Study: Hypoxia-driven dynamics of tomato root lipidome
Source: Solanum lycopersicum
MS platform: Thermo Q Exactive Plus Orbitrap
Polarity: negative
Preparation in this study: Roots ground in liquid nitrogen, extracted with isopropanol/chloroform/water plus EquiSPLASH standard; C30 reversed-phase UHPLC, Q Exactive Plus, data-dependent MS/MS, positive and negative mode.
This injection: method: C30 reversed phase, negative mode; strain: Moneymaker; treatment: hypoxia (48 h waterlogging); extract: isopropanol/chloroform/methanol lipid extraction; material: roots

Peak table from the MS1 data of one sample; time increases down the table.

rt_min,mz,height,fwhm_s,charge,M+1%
20.30,130.928,4.1e5,14,-,-
20.30,138.018,3.1e5,596,-,-
20.30,118.935,2.7e5,280,-,-
20.30,334.855,2.0e5,250,-,-
20.30,338.858,1.3e5,133,-,-
20.30,158.980,1.3e5,46,-,-
20.30,144.916,8.8e4,30,-,-
20.30,119.933,7.2e4,83,-,-
20.30,329.902,5.6e4,22,-,-
20.33,134.921,2.5e5,14,-,-
20.33,112.944,1.3e5,18,-,-
20.33,860.639,9.2e4,11,1,58
20.33,116.968,8.8e4,48,-,-
20.33,206.883,8.0e4,32,-,-
20.33,856.652,7.2e4,10,-,-
20.36,112.998,7.9e4,48,-,-
20.36,158.892,7.4e4,45,-,-
20.36,196.878,6.7e4,27,-,-
20.36,176.883,5.7e4,13,-,-
20.39,112.981,2.2e5,37,-,-
20.39,712.610,1.8e5,13,1,44
20.39,115.916,1.6e5,19,-,-
20.39,214.909,1.0e5,80,-,-
20.39,144.917,7.3e4,18,-,-
20.41,826.588,7.0e4,10,1,64
20.41,780.597,5.8e4,10,-,-
20.44,131.914,3.1e5,252,1,14
20.44,165.018,7.3e4,32,-,-
20.44,210.848,6.0e4,30,-,-
20.47,130.928,4.7e5,53,-,-
20.47,219.878,3.1e5,93,-,-
20.47,220.877,2.7e5,242,-,-
20.47,228.905,2.4e5,138,-,-
20.47,415.224,2.3e5,56,-,-
20.47,216.879,2.3e5,239,-,-
20.47,115.915,2.2e5,32,-,-
20.47,158.968,1.8e5,42,-,-
20.47,221.878,1.8e5,69,-,-
20.47,115.941,1.0e5,90,-,-
20.47,192.890,9.1e4,19,-,-
20.47,341.240,7.6e4,21,-,-
20.47,144.866,7.5e4,27,-,-
20.47,290.866,7.4e4,27,-,-
20.47,150.888,7.4e4,26,-,-
20.47,287.866,6.1e4,21,-,-
20.47,826.633,5.6e4,10,-,-
20.49,370.222,5.5e5,337,-,-
20.49,160.917,5.5e5,106,-,-
20.49,383.259,5.3e5,30,-,-
20.49,189.920,5.2e5,406,-,-
20.49,222.878,3.9e5,265,-,-
20.49,102.931,2.5e5,96,-,-
20.49,157.900,2.2e5,123,-,-
20.49,224.880,1.9e5,173,-,-
20.49,218.878,1.4e5,202,-,-
20.49,184.889,1.3e5,35,-,-
20.49,187.888,1.1e5,226,-,-
20.49,164.895,8.7e4,82,-,-
20.49,142.979,8.3e4,27,-,-
20.49,161.918,7.0e4,29,-,-
20.49,189.888,7.0e4,80,-,-
20.49,481.463,6.1e4,34,-,-
20.49,178.882,5.9e4,46,-,-
20.49,194.878,5.5e4,29,-,-
20.52,483.196,1.4e5,30,-,-
20.52,115.879,1.4e5,19,-,-
20.52,144.928,9.6e4,54,-,-
20.52,842.674,7.4e4,18,1,65
20.52,144.980,6.2e4,37,-,-
20.52,127.039,6.2e4,11,-,-
20.55,796.577,5.0e5,10,1,50
20.55,750.587,4.3e5,10,1,48
20.55,128.927,2.1e5,135,-,-
20.60,956.665,5.6e4,13,-,-
20.63,868.608,2.7e5,11,1,51
20.65,111.007,6.0e4,66,-,-
20.68,737.594,2.1e5,10,1,53
20.68,239.060,1.9e5,13,-,-
20.68,313.079,1.5e5,11,-,-
20.68,783.599,1.4e5,10,1,49
20.68,223.028,9.2e4,19,-,-
20.68,159.982,7.9e4,245,-,-
20.68,814.588,6.6e4,8,1,58
20.68,119.933,5.5e4,6,-,-
20.71,879.636,1.0e5,11,1,75
20.71,127.039,8.0e4,27,-,-
20.71,700.611,8.0e4,10,-,-
20.73,165.040,2.1e5,11,-,-
20.73,158.982,1.2e5,8,-,-
20.76,115.960,1.2e5,39,-,-
20.76,898.655,1.1e5,14,1,54
20.76,763.610,1.0e5,8,1,48
20.79,870.623,3.3e5,11,1,44
20.81,112.980,2.3e5,39,-,-
20.81,113.023,2.1e5,43,-,-
20.81,826.588,7.8e4,14,-,-
20.81,853.620,7.0e4,10,1,68
20.84,712.610,1.5e5,10,1,48
20.84,159.893,1.4e5,189,-,-
20.84,780.597,8.9e4,6,-,-
20.84,112.991,6.5e4,253,-,-
20.84,555.478,6.1e4,13,-,-
20.87,856.608,5.0e5,13,1,57
20.87,115.915,1.4e5,19,-,-
20.87,248.960,9.9e4,58,-,-
20.87,144.928,7.7e4,31,-,-
20.89,417.876,9.8e4,10,-,-
20.92,737.594,1.0e5,10,-,-
20.92,772.587,7.2e4,8,-,-
20.95,112.988,2.1e5,111,-,-
20.95,112.998,1.0e5,29,-,-
20.97,810.600,1.1e5,8,1,50
20.97,290.866,7.7e4,27,-,-
21.00,551.199,1.9e5,26,1,30
21.00,598.191,1.1e5,32,1,29
21.00,763.610,9.6e4,10,1,42
21.03,146.922,3.4e5,279,-,-
21.03,685.614,6.4e4,11,-,-
21.05,840.613,6.5e4,10,1,61
21.11,159.041,8.3e4,14,-,-
21.13,226.978,6.8e5,58,-,-
21.13,100.925,5.7e5,8,-,-
21.13,527.447,2.5e5,10,1,42
21.13,158.981,1.4e5,37,-,-
21.13,867.636,1.2e5,8,1,40
21.13,161.893,9.3e4,114,-,-
21.13,158.892,8.9e4,45,-,-
21.13,144.928,7.5e4,24,-,-
21.13,438.209,6.0e4,35,-,-
21.13,244.985,5.6e4,48,-,-
21.16,872.683,2.9e5,10,1,53
21.16,115.879,1.2e5,18,-,-
21.16,242.906,7.4e4,16,-,-
21.16,144.865,5.7e4,32,-,-
21.19,583.136,1.1e5,31,-,-
21.19,144.917,5.9e4,24,-,-
21.21,114.933,7.1e5,31,-,-
21.21,798.603,8.1e4,8,-,-
21.21,191.107,7.1e4,34,-,-
21.24,115.915,1.5e5,39,-,-
21.24,158.967,1.4e5,37,-,-
21.24,144.916,8.4e4,40,-,-
21.24,637.589,6.8e4,8,-,-
21.27,100.925,4.8e5,11,-,-
21.27,902.694,4.6e5,14,1,45
21.29,696.615,1.3e5,11,1,54
21.29,158.984,6.7e4,10,-,-
21.32,679.568,2.2e5,10,1,47
21.35,810.602,6.3e5,11,1,53
21.37,158.982,1.4e5,19,-,-
21.37,824.618,5.7e4,10,-,-
21.40,974.723,2.0e5,11,1,65
21.40,158.908,9.2e4,10,-,-
21.40,116.885,6.7e4,14,-,-
21.43,130.928,3.7e5,16,-,-
21.43,113.023,2.2e5,24,-,-
21.43,134.921,2.1e5,14,-,-
21.43,128.927,1.7e5,129,-,-
21.43,127.039,7.3e4,6,-,-
21.45,115.960,1.1e5,37,-,-
21.45,233.930,6.2e4,18,-,-
21.48,112.980,2.4e5,58,-,-
21.48,158.968,1.5e5,54,-,-
21.48,115.915,1.5e5,37,-,-
21.48,984.646,1.4e5,8,1,52
21.48,159.041,9.3e4,30,-,-
21.51,671.489,9.4e4,8,-,-
21.51,115.879,7.7e4,10,-,-
21.56,684.615,3.1e5,11,1,52
21.56,752.603,1.2e5,10,1,46
21.59,947.531,7.9e4,10,-,-
21.59,127.039,7.1e4,34,-,-
21.62,146.922,3.2e5,55,-,-
21.62,644.181,1.7e5,18,1,28
21.64,896.638,8.8e4,10,1,63
21.64,158.892,7.0e4,13,-,-
21.67,112.945,1.7e5,59,-,-
21.70,131.914,2.8e5,63,1,13
21.70,115.878,1.1e5,26,-,-
21.70,116.886,7.2e4,31,-,-
21.72,696.615,4.1e5,10,1,48
21.72,112.981,2.3e5,39,-,-
21.72,764.603,1.9e5,8,1,47
21.72,810.593,1.8e5,10,1,49
21.72,260.899,9.6e4,21,-,-
21.72,144.865,5.9e4,23,-,-
21.75,256.906,1.6e5,22,-,-
21.75,274.896,1.2e5,18,-,-
21.75,900.670,9.7e4,13,1,77
21.78,226.978,6.4e5,31,-,-
21.78,259.901,3.2e5,26,-,-
21.78,199.850,2.5e5,19,-,-
21.78,303.899,2.4e5,16,-,-
21.78,134.921,2.3e5,16,-,-
21.78,156.894,1.6e5,93,-,-
21.78,417.876,7.4e4,18,-,-
21.80,201.858,1.8e5,27,-,-
21.80,116.924,1.2e5,21,-,-
21.80,332.827,9.0e4,23,-,-
21.80,242.906,6.7e4,19,-,-
